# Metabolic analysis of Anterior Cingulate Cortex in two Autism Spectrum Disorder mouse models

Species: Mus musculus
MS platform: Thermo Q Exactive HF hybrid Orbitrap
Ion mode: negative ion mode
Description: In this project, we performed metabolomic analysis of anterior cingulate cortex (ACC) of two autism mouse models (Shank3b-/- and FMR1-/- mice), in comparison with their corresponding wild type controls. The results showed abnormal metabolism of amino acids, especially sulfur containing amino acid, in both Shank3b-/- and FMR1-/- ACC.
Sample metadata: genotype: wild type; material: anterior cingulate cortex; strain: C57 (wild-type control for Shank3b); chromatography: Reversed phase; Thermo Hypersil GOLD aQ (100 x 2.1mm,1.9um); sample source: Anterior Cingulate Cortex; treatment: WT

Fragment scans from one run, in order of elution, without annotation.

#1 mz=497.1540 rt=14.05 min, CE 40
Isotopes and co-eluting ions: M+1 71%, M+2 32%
99.9262 (6), 100.9336 (5), 115.9211 (56), 116.9289 (100), 136.1665 (3), 180.8909 (77), 225.8926 (3), 241.8860 (3), 243.8652 (6), 302.2901 (11), 392.0568 (3), 417.1949 (5), 420.2674 (3), 437.1330 (21), 455.1444 (5), 497.1510 (8)

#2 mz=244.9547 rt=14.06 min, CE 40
142.9254 (100), 143.9255 (7), 244.9552 (51)

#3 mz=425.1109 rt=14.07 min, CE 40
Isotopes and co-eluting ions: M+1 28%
53.0759 (4), 99.9261 (69), 115.9209 (10), 132.0494 (4), 162.1475 (4), 183.0118 (10), 218.9760 (9), 232.9913 (8), 302.3006 (9), 304.3111 (4), 325.1855 (8), 332.0853 (4), 361.1478 (31), 425.1107 (100)

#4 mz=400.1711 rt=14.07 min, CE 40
98.9561 (11), 154.9478 (100), 155.9475 (48), 172.9582 (7), 173.9577 (5), 183.0131 (4), 382.1625 (5), 384.1390 (5), 400.1709 (15)

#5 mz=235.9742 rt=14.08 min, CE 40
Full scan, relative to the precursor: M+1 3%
59.0140 (100), 191.9846 (9), 235.9742 (5)

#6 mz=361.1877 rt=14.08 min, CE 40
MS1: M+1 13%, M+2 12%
58.9558 (72), 79.9577 (60), 99.9263 (100), 135.8679 (65), 163.9013 (70), 174.8950 (61), 187.1880 (65), 302.2750 (75), 302.3069 (92), 304.8789 (69)

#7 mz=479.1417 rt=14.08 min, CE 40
61.9886 (18), 76.0416 (17), 96.9602 (37), 116.9290 (35), 254.1860 (22), 261.8398 (18), 302.2795 (24), 343.2881 (19), 397.2271 (100), 440.0782 (18), 479.1386 (54)

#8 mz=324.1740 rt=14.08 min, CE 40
73.9803 (7), 74.9911 (7), 76.9703 (21), 77.9696 (9), 78.9668 (18), 79.9580 (7), 183.0128 (100), 197.0287 (47), 240.7630 (8), 288.1522 (18), 302.2785 (14), 306.1585 (86)

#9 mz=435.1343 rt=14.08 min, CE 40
88.9620 (13), 101.1401 (14), 209.9094 (14), 237.8702 (16), 265.9377 (29), 302.2995 (19), 435.1334 (100)

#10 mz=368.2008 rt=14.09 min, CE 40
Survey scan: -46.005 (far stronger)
198.0936 (55), 208.8137 (72), 302.2834 (100), 363.1662 (64)

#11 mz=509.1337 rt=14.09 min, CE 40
116.9288 (100), 153.1891 (19), 319.1059 (17), 370.3420 (17), 451.7844 (19)

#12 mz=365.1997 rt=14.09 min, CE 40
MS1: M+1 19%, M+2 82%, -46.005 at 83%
120.9773 (100), 123.1455 (13), 138.9877 (21), 302.3061 (37), 308.0951 (10), 365.1987 (26)
